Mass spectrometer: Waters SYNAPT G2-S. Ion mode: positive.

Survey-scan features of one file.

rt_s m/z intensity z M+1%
1429 157.9748 5.1e2 - -
1429 384.8526 5.1e2 - -
1429 198.9405 4.9e2 - -
1429 249.9397 4.8e2 - -
1429 438.7900 4.7e2 - -
1429 226.9112 4.7e2 - -
1429 382.8278 4.6e2 - -
1429 179.9100 3.9e2 - -
1429 268.8928 3.5e2 - -
1433 332.8526 5.6e2 - -
1433 195.1209 5.4e2 - -
1433 319.8628 5.2e2 - -
1433 269.8766 5.1e2 - -
1433 301.8454 4.5e2 - -
1433 196.9615 4.3e2 - -
1433 173.8699 3.6e2 - -
1433 217.8934 3.0e2 - -
1433 290.0749 2.8e2 - -
1437 260.8893 6.6e2 - -
1437 444.8435 5.4e2 - -
1437 376.8248 5.3e2 - -
1437 320.8215 4.6e2 - -
1437 217.8569 4.5e2 - -
1442 166.9607 7.2e2 - -
1442 284.8745 4.0e2 - -
1442 216.9416 4.0e2 - -
1442 250.8598 3.8e2 - -
1442 272.8976 3.6e2 - -
1442 350.7968 3.3e2 - -
1442 432.8074 2.6e2 - -
1442 281.0509 2.5e2 - -
1442 446.8404 2.3e2 - -
1445 260.8809 5.8e2 - -
1445 316.8729 5.4e2 - -
1445 430.8069 5.0e2 - -
1445 320.8609 4.7e2 - -
1445 328.8910 4.2e2 - -
1445 340.8483 4.1e2 - -
1445 341.8420 4.0e2 - -
1445 209.9808 3.8e2 - -
1445 142.9592 3.7e2 - -
1445 219.8983 3.6e2 - -
1445 296.8413 3.6e2 - -
1445 316.8391 3.2e2 - -
1448 337.8609 5.8e2 - -
1448 245.8920 5.6e2 - -
1448 278.9008 5.3e2 - -
1448 136.0620 5.2e2 - -
1448 149.9070 4.1e2 - -
1448 283.8877 4.0e2 - -
1448 466.8253 3.4e2 - -
1448 418.7849 3.1e2 - -
1448 290.9146 2.9e2 - -
1448 360.8327 2.8e2 - -
1448 298.9173 2.6e2 - -
1448 266.8980 2.5e2 - -
1453 258.8895 1.1e3 - -
1453 369.8272 5.3e2 - -
1453 306.9133 4.9e2 - -
1453 400.8124 4.8e2 - -
1453 240.9205 4.3e2 - -
1453 178.1220 3.5e2 - -
1453 436.8118 2.3e2 - -
1457 302.8915 9.3e2 - -
1457 340.8116 7.1e2 - -
1457 470.7990 6.2e2 - -
1457 382.8682 4.8e2 - -
1457 357.8480 4.2e2 - -
1457 186.9217 4.0e2 - -
1457 306.8737 4.0e2 - -
1457 282.8705 3.4e2 - -
1457 116.0284 2.6e2 - -
1461 290.8642 9.7e2 - -
1461 267.8786 4.7e2 - -
1461 393.8255 4.7e2 - -
1461 204.8916 4.5e2 - -
1461 419.7843 3.5e2 - -
1465 217.8618 6.6e2 - -
1465 318.8279 6.0e2 - -
1465 112.0523 4.2e2 - -
1465 221.9391 3.5e2 - -
1470 365.1026 5.8e2 - -
1470 338.8620 4.8e2 - -
1470 198.9385 3.7e2 - -
1470 391.8189 3.7e2 - -
1470 198.9047 3.5e2 - -
1470 377.8557 2.7e2 - -
1470 290.9278 2.5e2 - -
1473 378.8428 4.9e2 - -
1473 280.8333 4.3e2 - -
1473 212.9194 3.7e2 - -
1473 256.8906 3.2e2 - -
1473 230.8551 2.8e2 - -
1473 146.0181 2.2e2 - -
1481 198.8936 4.2e2 - -
